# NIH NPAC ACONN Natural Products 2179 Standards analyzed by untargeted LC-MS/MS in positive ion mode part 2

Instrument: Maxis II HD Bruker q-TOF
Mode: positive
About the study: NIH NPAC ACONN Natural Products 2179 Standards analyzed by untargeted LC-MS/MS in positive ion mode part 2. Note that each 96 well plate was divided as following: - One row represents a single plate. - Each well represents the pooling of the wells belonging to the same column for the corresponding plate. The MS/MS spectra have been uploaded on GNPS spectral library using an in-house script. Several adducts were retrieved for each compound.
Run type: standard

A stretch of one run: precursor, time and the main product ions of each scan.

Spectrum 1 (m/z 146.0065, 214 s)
above 20% of base peak:
86.0035, 95.0083, 95.9988, 104.0158
5-20%:
72.9380, 77.9880, 86.9743, 86.9905, 93.9587, 94.8581, 116.9098, 125.0124, 134.9223
below 5%:
71.9263, 73.9361, 76.9965, 88.9070, 90.9426, 96.0451, 103.9943, 106.9784, 108.9583

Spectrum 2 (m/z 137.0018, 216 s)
above 20% of base peak:
77.9871, 86.9924, 95.0098, 95.9985, 104.0147
5-20%:
86.0012, 97.0057, 103.9943, 116.0016, 125.0089
below 5%:
87.0614, 87.8988, 87.9777, 87.9960, 95.9126, 96.9726, 102.9274, 102.9513, 105.0184, 116.1049, 118.0016, 120.9652

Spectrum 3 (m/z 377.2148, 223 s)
above 20% of base peak:
79.0200, 155.0883, 253.1949
5-20%:
81.0708, 82.0761, 84.0814, 93.0550, 128.0580, 143.0810, 168.0600, 176.0772, 179.1033, 196.9960, 229.1228, 231.1761, 235.2417, 259.0706, 281.2383, 294.1212, 299.2645, 301.2223, 317.9967

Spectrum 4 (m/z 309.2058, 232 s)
above 20% of base peak:
74.9294, 165.0904, 170.9576, 188.9668
5-20%:
93.0628, 95.0840, 105.0686, 123.0793, 128.9596, 151.1266, 152.9458, 162.9562, 166.0983, 171.1037, 179.1484, 193.1173, 194.1287, 206.9734, 230.9593, 248.9673, 249.1838, 291.1824

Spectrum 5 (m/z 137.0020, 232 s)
above 20% of base peak:
86.9918, 95.0093, 95.9978, 104.0149
5-20%:
77.9875, 79.0207, 80.0132, 89.9842, 116.0051, 120.9627
below 5%:
78.9774, 82.0475, 85.9898, 105.0435, 108.9582, 110.1080, 118.9497

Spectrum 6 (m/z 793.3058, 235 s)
above 20% of base peak:
105.0334, 157.1039, 355.1889, 655.2795
5-20%:
101.0228, 145.1011, 171.1179, 173.1059, 187.1139, 225.1268, 249.1679, 267.1670, 268.1739, 295.1657, 296.1725, 313.1873, 317.1761, 356.1942, 415.2024, 437.1954, 491.2123, 656.2878

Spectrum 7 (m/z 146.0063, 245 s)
above 20% of base peak:
76.9988, 77.9848, 86.9927, 95.0089, 95.9999, 116.0038
5-20%:
86.0013, 114.8931, 116.9956, 120.9619, 123.9651, 131.9555, 133.9170

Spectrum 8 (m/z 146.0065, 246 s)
above 20% of base peak:
86.9906, 89.9503, 95.0085, 97.0004, 103.9256, 104.0173, 104.9385, 116.9068, 128.0677
5-20%:
70.9489, 137.9397

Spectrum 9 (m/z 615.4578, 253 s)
above 20% of base peak:
319.2264
5-20%:
81.0698, 155.0869, 179.0735, 299.2026, 315.1964, 317.2133, 320.2263
below 5%:
95.0870, 97.0627, 107.0861, 111.0818, 131.0871, 133.0996, 163.1504, 167.1031, 171.1154, 173.1305, 185.1323, 319.1235, 319.1731, 374.3318

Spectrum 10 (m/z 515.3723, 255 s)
above 20% of base peak:
479.3520, 497.3664, 498.3673
5-20%:
95.0853, 97.1006, 105.0701, 109.1018, 125.0964, 133.1011, 143.0890, 159.1185, 163.1490, 175.1484, 189.1118, 383.2589, 451.3606, 461.3455, 469.3708, 480.3543
below 5%:
149.1336, 185.1318, 341.2455

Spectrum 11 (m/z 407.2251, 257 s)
above 20% of base peak:
145.0285, 171.0824, 177.0544, 187.1125, 329.2122
5-20%:
79.0214, 89.0396, 117.0349, 135.0406, 149.0595, 188.1190, 199.1118, 213.1259, 227.1427, 269.1920, 330.2145
below 5%:
123.0782, 145.0701, 159.1182, 214.1358, 226.1362, 361.3312

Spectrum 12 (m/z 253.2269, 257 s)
above 20% of base peak:
155.0844, 197.1289, 253.2269
5-20%:
71.0546, 81.0707, 85.0323, 93.0680, 112.0608, 130.9830, 133.1000, 141.0723, 141.1042, 147.1172, 154.0791, 156.8990, 167.0750, 170.9165, 179.0874, 182.1099, 183.0761, 194.9988, 207.0506

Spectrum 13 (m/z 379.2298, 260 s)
above 20% of base peak:
79.0190, 131.0849, 133.1000, 173.1327, 255.2106
5-20%:
81.0674, 91.0541, 95.0900, 105.0706, 109.1004, 117.0703, 132.0929, 134.1048, 145.1002, 147.1157, 159.1213, 185.1324, 195.1206, 223.1432, 255.1247, 256.2234, 301.2162

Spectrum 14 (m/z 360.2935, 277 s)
above 20% of base peak:
79.0200, 105.0330, 155.9553, 163.0788, 282.2824
5-20%:
111.0908, 114.0901, 124.9368, 131.0017, 137.9280, 158.9449, 165.9478, 172.9610, 195.1768, 253.8820, 265.2581, 270.8895, 272.8770, 280.8737, 282.8690, 299.8849, 300.8731

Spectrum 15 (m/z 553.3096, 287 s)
above 20% of base peak:
225.0424, 251.0474, 307.1101, 363.1732, 419.2366, 475.2978
5-20%:
91.0564, 252.0505, 283.0290, 285.0082, 299.0595, 308.1028, 355.0703, 364.1778, 420.2375, 476.3019
below 5%:
73.0463, 147.1184, 175.0148, 223.0626, 365.1818, 371.0964

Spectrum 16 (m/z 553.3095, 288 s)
above 20% of base peak:
251.0461, 307.1102, 363.1727, 419.2347, 475.3033
5-20%:
79.0205, 225.0450, 252.0528, 285.0091, 299.0581, 308.1129, 364.1802, 420.2391, 476.3008
below 5%:
91.0563, 147.1208, 175.0130, 253.0515, 269.0523, 355.0674, 371.0953, 384.2048

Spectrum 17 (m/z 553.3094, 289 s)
above 20% of base peak:
251.0472, 307.1105, 363.1737, 364.1760, 419.2368, 475.2986
5-20%:
79.0175, 91.0555, 147.1169, 223.0614, 225.0469, 252.0518, 286.0040, 299.0607, 308.1089, 420.2423
below 5%:
355.0710, 366.6502, 384.2042, 421.2302, 475.2301, 476.3042

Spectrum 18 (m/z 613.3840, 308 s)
above 20% of base peak:
337.1795, 613.3876
5-20%:
338.1812
below 5%:
91.0546, 119.0857, 121.1005, 131.0900, 147.1184, 152.0850, 184.0121, 272.1584, 285.0004, 299.1995, 300.1985, 315.1906, 321.2346, 336.2156, 338.0536, 339.1754, 339.2527, 515.3043, 539.2090

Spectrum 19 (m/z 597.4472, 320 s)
above 20% of base peak:
319.2254
5-20%:
301.2122, 320.2293
below 5%:
109.0999, 123.9448, 133.0911, 135.1181, 137.1297, 158.9693, 178.1647, 192.1120, 198.1503, 282.2827, 293.1153, 296.2506, 300.0810, 301.1768, 302.2241, 306.2809, 317.2575, 359.1912, 513.3705

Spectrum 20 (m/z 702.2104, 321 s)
above 20% of base peak:
91.0573, 167.0553, 223.0639, 225.0432, 285.0115, 297.0833, 299.0622, 355.0711, 356.0717, 359.0297, 371.1021, 429.0909
5-20%:
73.0460, 149.0462, 224.0659, 281.0512, 286.0117, 300.0623, 341.0157, 360.0300, 372.1055, 445.1236

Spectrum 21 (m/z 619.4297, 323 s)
above 20% of base peak:
319.2256, 619.4370
below 5%:
184.9013, 236.2112, 320.2273, 321.2351, 331.1840, 341.2123, 572.8040

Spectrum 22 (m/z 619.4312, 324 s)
above 20% of base peak:
619.4374
5-20%:
319.2238
below 5%:
320.2284, 341.2055, 561.2473

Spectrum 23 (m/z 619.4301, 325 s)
above 20% of base peak:
619.4377
5-20%:
319.2263
below 5%:
85.0656, 319.1748, 320.2295, 341.2110, 561.2443, 590.9070

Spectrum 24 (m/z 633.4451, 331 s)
above 20% of base peak:
633.4507
5-20%:
333.2433
below 5%:
70.0634, 82.9443, 87.0232, 133.0823, 154.0860, 160.1170, 161.0057, 166.9829, 183.0486, 204.9581, 276.1839, 307.0956, 334.2451, 337.8225, 350.2036, 356.2960, 367.8145, 371.1521, 487.3877, 567.9766

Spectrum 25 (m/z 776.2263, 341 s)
above 20% of base peak:
91.0567, 167.0555, 223.0641, 225.0434, 285.0110, 299.0618, 300.0624, 355.0714, 356.0706, 359.0298, 371.1006, 429.0925
5-20%:
73.0459, 281.0521, 286.0113, 297.0830, 303.0200, 343.0034, 357.0686, 372.1030, 430.0926, 445.1182

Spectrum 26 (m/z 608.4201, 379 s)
above 20% of base peak:
608.4242
below 5%:
90.9716, 141.9332, 163.0021, 170.9618, 185.8894, 192.8971, 226.9553, 237.1954, 237.9577, 283.2604, 326.8064, 371.1628, 378.7365, 381.3850, 418.0365, 525.2905, 549.6158, 558.1801, 563.6110, 591.3323, 604.7575

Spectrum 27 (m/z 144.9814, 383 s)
above 20% of base peak:
121.9663, 131.9614
5-20%:
98.9488, 144.9851
below 5%:
103.9478, 110.9430, 123.9598

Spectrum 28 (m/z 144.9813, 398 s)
above 20% of base peak:
121.9662, 131.9625
5-20%:
98.9470
below 5%:
90.9349, 112.9514, 121.9380

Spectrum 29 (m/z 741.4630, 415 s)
above 20% of base peak:
383.1463, 439.2028, 495.2686, 496.2703, 551.3340, 607.3939, 663.4592, 664.4584
5-20%:
226.9545, 251.0456, 327.0804, 383.1072, 384.1398, 440.2077, 552.3347, 608.4150
below 5%:
80.9468, 90.9795, 243.9426, 327.2021, 607.3344, 665.4720

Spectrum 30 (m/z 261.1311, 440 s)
above 20% of base peak:
261.1321
5-20%:
170.9961, 194.0116
below 5%:
81.0360, 92.9472, 107.0800, 116.9678, 133.0922, 139.9617, 144.0836, 148.0879, 153.9886, 155.9473, 165.0896, 171.9977, 174.0878, 177.8851, 210.8844, 215.8870, 220.8803, 228.8917, 238.8757

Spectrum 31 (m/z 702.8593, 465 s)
above 20% of base peak:
90.9756, 158.9655, 226.9530, 362.9274, 430.9179
5-20%:
294.9388
below 5%:
80.9494, 162.9943, 184.8918, 216.9265, 227.9527, 255.0325, 362.8724, 363.9304, 456.2578, 498.9055, 566.9046

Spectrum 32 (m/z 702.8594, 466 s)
above 20% of base peak:
90.9764, 158.9645, 226.9515, 362.9297, 430.9173
5-20%:
294.9369
below 5%:
163.0009, 227.9560, 228.9746, 363.9323, 431.9198, 498.9004, 531.8675

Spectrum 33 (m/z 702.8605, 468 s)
above 20% of base peak:
90.9767, 158.9645, 226.9519, 362.9267, 430.9142
5-20%:
294.9391
below 5%:
227.9527, 228.9552, 363.9302, 431.9180, 498.9020, 566.8890

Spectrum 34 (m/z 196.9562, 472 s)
above 20% of base peak:
134.9558
5-20%:
79.0216, 96.9411, 101.9549, 103.9548, 107.0053, 119.9363, 122.9179, 138.9509, 139.9237, 140.9223, 140.9955, 141.9199, 146.0104, 150.9459, 152.9662, 154.9670, 155.9462, 168.9570, 174.9525, 176.0453, 178.9462

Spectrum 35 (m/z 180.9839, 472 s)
above 20% of base peak:
79.0212, 90.9467, 99.0047, 102.9148, 120.9241, 122.9390, 136.9538, 139.9616, 152.9512, 154.9658, 158.9343, 170.9620
5-20%:
89.9419, 92.9492, 100.9414, 101.9510, 102.9700, 116.0016, 116.9313, 138.9344, 157.9302, 172.9782

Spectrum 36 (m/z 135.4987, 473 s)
above 20% of base peak:
72.9367, 77.9884, 85.9956, 86.9921, 87.9013, 90.9314, 90.9461, 95.0089, 95.9986, 104.0124, 108.9585, 116.0049
5-20%:
71.9281, 77.9527, 77.9675, 79.0248, 105.0111, 105.9357, 112.9551, 119.9296, 124.9792, 128.9227

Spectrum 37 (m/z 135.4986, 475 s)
above 20% of base peak:
72.9365, 86.9927, 87.9054, 90.9476, 95.0091, 95.9996, 104.0128, 108.9570
5-20%:
70.9568, 71.9271, 76.9982, 86.0015, 88.9141, 97.0037, 100.9358, 108.0095, 116.0117, 119.9337, 129.0042
below 5%:
71.0105, 85.9092, 120.9422

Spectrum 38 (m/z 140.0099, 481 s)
above 20% of base peak:
78.9955, 97.0066, 99.0036, 124.9646, 125.9718
5-20%:
80.9882, 88.9885, 90.9884, 94.9757, 95.9967, 101.9937, 103.0018, 106.9563, 108.9693, 110.0062, 117.0121, 119.0141, 122.9774, 125.0035, 129.9699, 131.9986
below 5%:
116.9735

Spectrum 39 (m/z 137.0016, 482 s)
above 20% of base peak:
77.9865, 86.0037, 86.9926, 95.0086, 95.9985, 104.0131
5-20%:
76.9984, 87.9973, 97.0056, 102.9526, 116.0066, 125.0093
below 5%:
79.0149, 87.9271, 89.0398, 99.0063, 99.9981, 101.9645, 106.9999, 116.9943, 117.9971, 119.9961

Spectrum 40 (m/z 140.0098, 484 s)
above 20% of base peak:
78.9958, 90.9849, 97.0064, 99.0035, 117.0147, 124.9642, 124.9981, 125.9740
5-20%:
79.0828, 80.9961, 88.9856, 93.0139, 101.0044, 101.9940, 106.0167, 106.9544, 107.9975, 110.0065, 110.9689, 122.9687, 123.0051, 125.9524

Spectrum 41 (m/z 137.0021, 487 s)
above 20% of base peak:
77.9870, 86.0030, 86.9933, 95.0093, 95.9991, 104.0145
5-20%:
76.9968, 78.9896, 87.9972, 97.0032, 105.0153, 116.0065, 118.9424, 125.0101
below 5%:
85.9791, 87.0782, 87.9296, 89.9995, 97.9958, 102.9522, 107.9897, 118.9944

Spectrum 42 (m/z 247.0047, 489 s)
above 20% of base peak:
125.0024, 143.0114, 143.9841, 153.8940, 159.0069, 171.9037, 186.9279, 187.0022
5-20%:
90.9034, 97.0079, 108.9139, 109.9808, 125.9736, 140.9961, 157.0078, 168.9173, 168.9923, 189.9137
below 5%:
99.0014, 171.9800, 186.9786, 204.9486

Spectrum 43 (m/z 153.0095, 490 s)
above 20% of base peak:
78.9971, 90.9482, 97.0077, 101.0139, 123.0077, 141.0172
5-20%:
72.9363, 79.0207, 87.9043, 100.9448, 106.9746, 108.9586, 108.9915, 109.0102, 110.0187, 120.9400, 122.9687, 138.9505, 138.9990, 140.9803, 141.9896, 150.9514

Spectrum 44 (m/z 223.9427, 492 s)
above 20% of base peak:
79.0203, 90.9479, 134.9567, 136.9529, 137.0120, 152.9675, 153.9540, 196.9534
5-20%:
100.9451, 103.0082, 119.9353, 123.9313, 124.9901, 135.9663, 137.9422, 142.9476, 150.9495, 155.9575, 163.0780, 166.9463, 179.9565, 190.9949

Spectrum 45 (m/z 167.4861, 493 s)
above 20% of base peak:
72.9358, 90.9475, 100.0017, 101.9964, 108.0176, 108.9602, 109.0059, 119.9328, 120.9398, 123.9931, 134.9206, 134.9579, 150.9546, 152.9311, 152.9669
5-20%:
78.0137, 88.9684, 102.9696, 110.0086, 116.0053, 116.9128, 117.9731

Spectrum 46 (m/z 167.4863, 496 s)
above 20% of base peak:
72.9358, 79.0209, 90.9475, 100.0008, 101.9970, 108.0165, 111.0073, 134.9209, 134.9556, 152.9674
5-20%:
70.9570, 79.0004, 91.9688, 97.0100, 108.9512, 109.0054, 116.9099, 120.9416, 123.9962, 136.9367, 150.9525, 152.9301

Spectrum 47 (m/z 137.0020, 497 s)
above 20% of base peak:
77.9868, 86.0033, 86.9919, 95.0097, 95.9996, 97.0048, 104.0144
5-20%:
69.9776, 78.9977, 87.9283, 87.9968, 98.9836, 108.0092, 116.0058, 125.0095
below 5%:
90.0636, 94.9842, 96.0617, 98.9016, 116.9953

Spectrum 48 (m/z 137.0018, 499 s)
above 20% of base peak:
77.9877, 86.0037, 86.9922, 95.0088, 95.9986, 104.0136
5-20%:
78.9911, 87.9967, 116.0094, 118.0113
below 5%:
74.9217, 80.0109, 88.9632, 90.9461, 91.0073, 91.0223, 99.0049, 106.9974, 117.0039, 118.9462, 119.9932, 125.0128

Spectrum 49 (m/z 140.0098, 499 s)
above 20% of base peak:
78.9961, 97.0082, 99.0027, 104.9994, 106.9589, 117.0202, 124.9653, 124.9972, 125.9515
5-20%:
80.9940, 90.9570, 105.9630, 108.9524, 108.9881, 110.0111, 120.9907, 126.9802

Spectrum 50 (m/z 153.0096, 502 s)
above 20% of base peak:
78.9971, 90.9478, 97.0069, 101.0126, 123.0100, 140.9784, 141.0162
5-20%:
87.9030, 104.9568, 104.9958, 106.9733, 108.9609, 109.0099, 110.0200, 118.0171, 122.9725, 138.9475, 141.9879
below 5%:
70.9574, 79.0230, 102.9100, 150.9607

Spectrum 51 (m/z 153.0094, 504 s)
above 20% of base peak:
78.9956, 79.0204, 88.9915, 90.9452, 97.0079, 101.0134, 104.9945, 108.9581, 108.9925, 110.0178, 123.0069, 139.0002, 140.9780, 141.0165, 141.9858, 150.9602
5-20%:
72.9324, 92.0115, 118.9208, 120.9442, 122.9686, 142.9731
